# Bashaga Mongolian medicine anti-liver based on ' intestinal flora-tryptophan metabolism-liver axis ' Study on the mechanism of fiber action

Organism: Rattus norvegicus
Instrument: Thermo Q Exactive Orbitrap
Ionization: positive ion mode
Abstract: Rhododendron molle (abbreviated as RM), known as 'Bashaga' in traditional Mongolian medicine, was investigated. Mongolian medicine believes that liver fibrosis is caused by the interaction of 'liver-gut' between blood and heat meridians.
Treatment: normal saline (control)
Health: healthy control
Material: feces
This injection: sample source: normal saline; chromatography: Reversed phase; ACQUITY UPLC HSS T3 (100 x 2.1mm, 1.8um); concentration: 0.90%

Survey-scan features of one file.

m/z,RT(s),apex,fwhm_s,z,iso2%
632.3626,671,1.6e5,11,-,-
330.2641,673,8.0e5,77,-,-
643.4909,673,6.8e5,19,-,-
383.3425,673,6.5e5,15,-,-
230.1401,673,5.9e5,21,-,-
611.4282,673,5.7e5,17,-,-
165.0913,673,5.5e5,6,-,-
600.3591,673,5.1e5,145,-,-
336.2383,673,3.7e5,19,-,-
747.4426,673,3.5e5,19,-,-
498.3278,673,2.9e5,21,-,-
779.3660,673,2.4e5,9,-,-
432.7691,673,2.3e5,9,-,-
145.9857,673,2.2e5,41,-,-
166.0978,673,2.2e5,26,-,-
514.3228,673,2.1e5,47,-,-
417.7452,673,1.1e5,9,-,-
575.4676,675,1.6e6,15,-,-
912.6257,675,1.2e6,9,-,-
396.3474,675,7.2e5,6,-,-
643.4547,675,6.9e5,15,1,-
677.4980,675,5.1e5,15,-,-
484.2755,675,5.0e5,87,-,-
573.4520,675,4.9e5,23,-,-
629.4395,675,4.4e5,17,-,-
635.4858,675,4.4e5,6,-,-
363.3098,675,4.2e5,11,-,-
465.1657,675,4.0e5,13,-,-
737.5030,675,3.8e5,9,-,-
641.4383,675,3.7e5,36,-,-
393.2981,675,3.6e5,13,-,-
661.4648,675,3.4e5,15,-,-
721.3256,675,3.3e5,15,-,-
584.4230,675,3.2e5,17,-,-
775.4380,675,3.1e5,11,-,-
470.2762,675,2.9e5,30,-,-
243.0840,675,2.9e5,9,-,-
295.2272,675,2.8e5,11,-,-
565.2741,675,2.3e5,9,-,-
341.2301,675,2.3e5,19,-,-
158.0966,675,2.2e5,15,-,-
385.2564,675,2.2e5,88,-,-
774.4842,675,1.9e5,19,-,-
711.3824,675,1.9e5,19,-,-
364.3056,675,1.9e5,11,-,-
498.3643,675,1.8e5,17,-,-
644.4219,677,4.4e5,62,-,-
412.2544,677,4.2e5,36,-,-
689.4009,677,4.1e5,71,1,-
130.1659,677,4.0e5,124,-,-
301.1260,677,3.2e5,17,-,-
517.3713,677,3.2e5,43,-,-
200.2556,677,3.0e5,28,-,-
612.3228,677,2.9e5,15,-,-
126.0665,677,2.9e5,15,-,-
716.4424,677,2.8e5,13,-,-
270.3005,677,2.7e5,60,-,-
603.3651,677,2.5e5,24,-,-
693.3301,677,1.6e5,26,-,-
647.4855,679,1.6e6,9,-,-
130.1546,679,1.0e6,60,-,-
172.1697,679,4.6e5,56,-,-
162.1127,679,3.8e5,43,-,-
200.2587,679,2.3e5,21,-,-
447.2565,679,2.2e5,34,-,-
123.9412,679,1.7e5,13,-,-
313.2527,681,1.6e6,6,-,-
219.1745,681,1.6e6,11,-,-
259.2059,681,1.3e6,6,-,-
177.1640,681,1.2e6,13,-,-
391.3360,681,1.2e6,6,-,-
384.3475,681,1.1e6,17,-,-
175.1485,681,7.4e5,13,-,-
327.2684,681,7.3e5,6,-,-
203.1799,681,5.6e5,13,-,-
112.5200,681,4.7e5,23,-,-
589.4460,681,3.0e5,15,-,-
135.1171,681,2.5e5,8,-,-
378.3369,684,1.4e6,6,-,-
483.3823,684,1.0e6,8,-,-
413.3416,684,8.4e5,17,1,-
110.5190,684,4.6e5,19,-,-
618.4780,684,3.1e5,17,-,-
425.3782,684,3.0e5,15,-,-
601.4452,684,1.7e5,11,-,-
591.4606,686,1.7e6,9,1,-
440.3265,686,1.3e6,13,1,-
380.2096,686,1.1e6,13,-,-
453.3346,686,4.2e5,13,-,-
689.4949,686,3.4e5,36,-,-
283.2634,686,3.2e5,9,-,-
358.2956,686,2.7e5,15,-,-
556.5306,686,2.6e5,13,-,-
581.4392,686,2.1e5,9,-,-
210.1574,686,1.8e5,28,-,-
645.4119,688,1.2e6,15,1,-
469.3294,688,1.1e6,9,1,-
479.3498,688,1.0e6,9,-,-
302.2691,688,9.7e5,139,1,-
130.1551,688,9.4e5,13,-,-
274.2742,688,7.7e5,43,-,-
627.4603,688,7.3e5,21,1,-
447.3471,688,6.9e5,21,-,-
371.2406,688,6.8e5,32,-,-
587.4096,688,5.3e5,15,-,-
440.2280,688,4.8e5,17,-,-
357.1472,688,4.4e5,21,-,-
382.2050,688,4.2e5,11,-,-
629.4390,688,4.0e5,9,-,-
468.3540,688,4.0e5,49,-,-
382.2438,688,4.0e5,38,-,-
277.2164,688,3.5e5,17,-,-
573.4136,688,3.3e5,11,-,-
217.1050,688,2.9e5,21,-,-
599.4121,688,2.7e5,11,-,-
629.4757,688,2.7e5,17,-,-
490.3897,688,2.6e5,13,-,-
274.2378,688,2.2e5,73,-,-
595.4335,688,2.1e5,23,-,-
671.4863,688,2.0e5,19,-,-
260.2222,688,2.0e5,15,-,-
115.0952,688,1.8e5,28,-,-
202.2385,688,1.7e5,23,-,-
439.3578,690,6.1e5,11,-,-
199.1807,690,4.1e5,116,-,-
214.2169,690,3.5e5,79,-,-
588.4133,690,3.4e5,9,-,-
465.8210,690,1.7e5,32,-,-
195.0095,690,1.6e5,23,-,-
148.0870,690,8.3e4,19,-,-
112.0510,692,1.5e6,11,-,-
483.3448,692,5.6e5,13,-,-
113.0715,692,4.0e5,15,-,-
200.2675,692,2.8e5,21,-,-
572.3647,692,1.8e5,36,-,-
691.5085,692,1.6e5,19,-,-
625.4810,692,1.1e5,13,-,-
443.3524,694,5.7e5,26,1,-
412.2331,694,4.7e5,62,-,-
747.4425,694,3.9e5,30,-,-
397.3106,694,3.3e5,13,-,-
613.4808,694,2.7e5,13,-,-
210.9980,694,1.7e5,53,-,-
316.1833,694,1.5e5,17,-,-
144.1385,694,1.5e5,13,-,-
284.2949,696,1.7e6,9,-,-
658.4008,696,5.4e5,34,-,-
354.1913,696,5.2e5,32,-,-
689.4005,696,5.0e5,24,-,-
415.3573,696,3.8e5,11,-,-
431.1891,696,2.5e5,43,-,-
545.3229,696,2.1e5,43,-,-
383.3310,696,2.1e5,21,-,-
446.7663,696,1.8e5,21,-,-
313.1411,696,1.8e5,43,-,-
851.2511,696,1.7e5,13,1,-
924.2686,696,1.7e5,15,-,-
158.1542,696,1.7e5,15,-,-
393.2859,696,1.5e5,36,-,-
441.3729,698,6.1e5,19,-,-
542.3174,698,5.6e5,21,-,-
261.2215,698,3.7e5,6,-,-
471.2999,698,3.2e5,96,-,-
385.3833,698,2.8e5,15,-,-
463.3428,698,2.5e5,56,-,-
779.3666,698,1.9e5,13,-,-
675.3193,698,1.7e5,9,-,-
233.9712,698,1.6e5,34,-,-
417.3001,701,1.1e6,9,1,-
577.4828,701,7.0e5,11,-,-
439.3204,701,6.3e5,15,-,-
165.0914,701,4.8e5,9,-,-
132.0353,701,4.8e5,9,-,-
855.3725,701,4.4e5,19,-,-
498.2702,701,4.2e5,24,-,-
576.4707,701,4.2e5,9,-,-
374.7269,701,2.8e5,28,-,-
597.4489,701,2.8e5,34,-,-
630.4060,701,2.7e5,15,-,-
443.8080,701,2.5e5,15,-,-
821.6022,701,2.3e5,15,-,-
469.3932,701,9.0e4,26,-,-
593.4774,703,7.8e5,30,1,-
350.3420,703,2.9e5,6,-,-
121.0652,703,1.9e5,39,-,-
200.2223,705,4.8e5,43,-,-
310.3107,705,4.1e5,6,-,-
504.3065,705,2.8e5,19,-,-
426.2337,705,2.3e5,17,-,-
137.0251,705,1.6e5,34,-,-
837.4081,705,1.0e5,30,-,-
456.2806,705,9.4e4,21,-,-
429.2823,705,9.0e4,9,-,-
257.2670,707,3.2e5,15,-,-
245.2307,707,2.8e5,26,-,-
611.1852,707,2.8e5,24,-,-
557.4454,707,2.2e5,13,-,-
350.2904,707,9.6e4,19,-,-
346.3106,709,1.3e6,9,-,-
414.3476,709,9.2e5,6,-,-
429.3366,709,8.1e5,11,-,-
443.2975,709,2.7e5,24,-,-
587.4672,709,2.6e5,24,-,-
854.8712,709,1.7e5,15,-,-
331.2676,709,9.6e4,32,-,-
136.0871,709,9.5e4,17,-,-
413.3415,711,1.6e6,11,-,-
454.3419,711,1.3e6,9,1,-
401.3418,711,9.3e5,13,-,-
600.4165,711,5.0e5,11,1,-
189.1641,711,4.4e5,15,-,-
151.0754,711,2.8e5,11,-,-
174.1280,711,2.7e5,49,-,-
595.4332,711,2.5e5,13,-,-
203.1798,711,2.5e5,9,-,-
625.4436,711,2.2e5,9,-,-
601.3632,711,1.8e5,19,-,-
690.4040,711,1.7e5,17,-,-
694.4787,711,8.5e4,17,-,-
256.2636,714,1.4e6,15,-,-
112.5200,714,6.8e5,24,-,-
399.3260,714,4.3e5,9,-,-
248.1494,714,2.7e5,26,-,-
612.1829,714,2.1e5,24,-,-
610.1842,716,5.0e5,34,-,-
649.4488,716,3.4e5,15,-,-
217.1956,716,3.2e5,13,-,-
684.2022,716,2.8e5,11,1,-
299.1467,716,2.2e5,39,-,-
130.1432,716,1.6e5,49,-,-
182.0093,716,1.1e5,19,-,-
132.1020,716,1.0e5,11,-,-
312.3263,718,1.0e6,6,-,-
130.1545,718,9.7e5,34,-,-
177.1640,718,2.6e5,17,-,-
149.1327,718,2.5e5,6,-,-
108.5180,718,2.2e5,28,-,-
257.1150,718,2.0e5,17,-,-
285.3345,718,8.6e4,24,-,-
314.3054,718,8.5e4,11,-,-
431.3520,720,7.1e5,11,-,-
537.3961,720,6.3e5,17,1,-
647.4855,720,3.1e5,17,-,-
336.3260,720,2.4e5,13,-,-
175.9546,720,2.3e5,17,-,-
369.3268,720,1.8e5,11,-,-
130.1196,720,1.7e5,26,-,-
423.3625,722,3.5e5,15,-,-
304.3001,722,3.3e5,15,-,-
166.0978,722,2.9e5,17,-,-
139.9148,722,2.6e5,17,-,-
191.1794,722,1.4e5,26,-,-
371.3676,724,1.1e6,17,1,-
130.1545,724,1.0e6,47,-,-
298.3105,724,1.0e6,6,-,-
855.3736,724,4.7e5,15,-,-
142.9913,724,3.0e5,11,-,-
446.2643,724,2.7e5,19,-,-
200.2685,724,2.7e5,28,-,-
798.5683,724,2.7e5,26,-,-
856.8610,724,2.2e5,13,-,-
115.9646,724,1.7e5,21,-,-
389.2151,724,9.8e4,13,-,-
645.4121,726,4.8e5,15,1,-
605.4221,726,4.1e5,24,1,-
145.9808,726,2.9e5,19,-,-
640.4575,726,2.4e5,11,-,-
100.9571,726,2.3e5,45,-,-
184.0176,726,8.9e4,32,-,-
101.5093,726,8.4e4,15,-,-
224.0117,729,1.5e5,15,-,-
203.2472,729,1.5e5,13,-,-
447.2873,731,6.4e5,6,-,-
179.9857,731,4.8e5,19,-,-
425.3052,731,4.7e5,6,-,-
211.0104,731,3.0e5,9,-,-
128.9510,731,2.3e5,24,-,-
155.9938,731,2.0e5,9,-,-
221.0124,731,2.0e5,11,-,-
152.9950,731,2.0e5,19,-,-
111.9849,731,1.7e5,13,-,-
203.9713,733,1.3e6,51,-,-
133.0332,733,4.5e5,54,-,-
182.0180,733,3.7e5,47,-,-
244.9980,733,3.7e5,17,-,-
143.9589,733,3.7e5,9,-,-
142.9838,733,3.5e5,49,-,-
185.9891,733,3.4e5,28,-,-
132.1021,733,1.6e5,28,-,-
112.5202,735,1.1e6,43,-,-
132.0354,735,9.6e5,49,-,-
628.1948,735,8.1e5,9,-,-
133.5303,735,4.6e5,58,-,-
777.5761,735,2.6e5,41,-,-
797.0794,735,1.9e5,17,-,-
206.0206,735,1.6e5,28,-,-
425.3781,737,7.3e5,11,-,-
855.1219,737,5.3e5,15,-,-
600.4146,737,3.5e5,13,-,-
140.9854,737,2.3e5,32,-,-
293.2477,739,3.0e5,13,-,-
599.4099,739,2.9e5,11,-,-
494.8127,739,2.5e5,15,-,-
208.0153,739,1.1e5,17,-,-
335.1231,739,9.7e4,43,-,-
205.9692,739,9.3e4,28,-,-
362.8997,741,1.4e6,39,-,-
192.9446,741,1.4e6,90,-,-
277.9222,741,1.4e6,49,-,-
583.4144,741,8.7e5,9,-,-
148.9936,741,8.3e5,75,-,-
447.8776,741,8.2e5,37,-,-
243.0026,741,7.3e5,54,-,-
462.4634,741,7.2e5,34,-,-
532.8553,741,6.6e5,37,-,-
547.2728,741,6.3e5,34,-,-
601.4716,741,4.9e5,32,-,-
693.4756,741,4.1e5,21,1,-
605.3147,741,4.0e5,37,-,-
398.2415,741,3.6e5,9,-,-
371.2409,741,3.4e5,24,-,-
247.1669,741,3.4e5,11,-,-
301.1624,741,3.4e5,17,-,-
561.3974,741,3.3e5,37,-,-
431.1889,741,3.3e5,47,-,-
248.1494,741,3.2e5,11,-,-
805.4847,741,3.1e5,15,-,-
270.3308,741,2.8e5,84,-,-
633.4542,741,2.7e5,26,-,-
570.4214,741,2.6e5,21,-,-
440.2858,741,2.5e5,13,-,-
397.3830,741,2.5e5,15,-,-
392.3850,741,2.1e5,13,-,-
341.2302,741,2.0e5,11,-,-
690.4039,741,1.1e5,34,-,-
927.7262,741,9.8e4,19,-,-
429.3734,744,1.7e6,13,1,-
689.5239,744,4.2e5,28,-,-
558.3848,744,3.6e5,26,-,-
617.8328,744,3.0e5,22,-,-
443.2986,744,2.8e5,22,-,-
399.3259,744,2.0e5,13,-,-
476.2553,744,1.9e5,32,-,-
496.4210,744,1.9e5,19,-,-
589.4281,744,1.1e5,21,-,-
120.5277,744,1.1e5,26,-,-
721.3970,744,8.7e4,15,-,-
326.3419,746,1.4e6,6,-,-
110.5222,746,1.1e6,22,-,-
100.5105,746,9.7e5,43,-,-
401.3416,746,8.3e5,6,-,-
114.0170,746,6.1e5,47,-,-
409.3469,746,4.9e5,11,-,-
617.4756,746,4.4e5,26,-,-
208.0210,746,3.2e5,34,-,-
590.4856,746,2.9e5,24,-,-
113.5189,746,2.6e5,6,-,-
705.3657,746,9.9e4,19,-,-
468.3575,748,1.7e6,9,1,-
165.0913,748,1.2e6,13,-,-
553.3901,748,6.2e5,9,-,-
312.3263,748,5.6e5,19,-,-
165.9911,748,4.7e5,56,-,-
463.4665,748,2.1e5,21,-,-
136.0871,748,1.6e5,32,-,-
733.3609,748,1.5e5,34,-,-
562.4011,748,1.4e5,30,-,-
584.4219,750,1.1e6,11,1,-
629.4752,750,7.6e5,26,-,-
583.4142,750,7.1e5,11,-,-
385.3466,750,6.6e5,17,-,-
110.0717,750,5.5e5,19,-,-
591.3354,750,4.4e5,26,-,-
210.1573,750,1.7e5,19,-,-
677.4811,750,1.7e5,24,-,-
369.3518,752,8.5e5,13,1,-
559.5178,752,8.3e5,21,1,-
589.4832,752,6.4e5,19,-,-
537.5359,752,5.7e5,19,-,-
597.4495,752,5.2e5,26,1,-
101.0352,752,3.9e5,13,-,-
659.4849,752,3.4e5,11,-,-
288.2170,752,3.3e5,30,-,-
143.9591,752,2.9e5,15,-,-
617.2779,752,2.8e5,32,-,-
167.9864,752,2.3e5,43,-,-
111.0169,752,2.1e5,24,-,-
355.2458,752,2.1e5,24,-,-
711.5160,752,1.0e5,22,-,-
653.3418,752,1.0e5,17,-,-
711.3829,752,1.0e5,13,-,-
809.4130,752,9.9e4,19,-,-
857.3552,752,9.6e4,15,-,-
765.5326,752,8.3e4,17,-,-
115.0507,754,5.0e5,19,-,-
443.3524,756,4.4e5,17,-,-
325.9374,756,2.7e5,28,-,-
466.3742,756,2.4e5,11,-,-
321.2793,756,2.2e5,6,-,-
130.5335,756,1.8e5,24,-,-
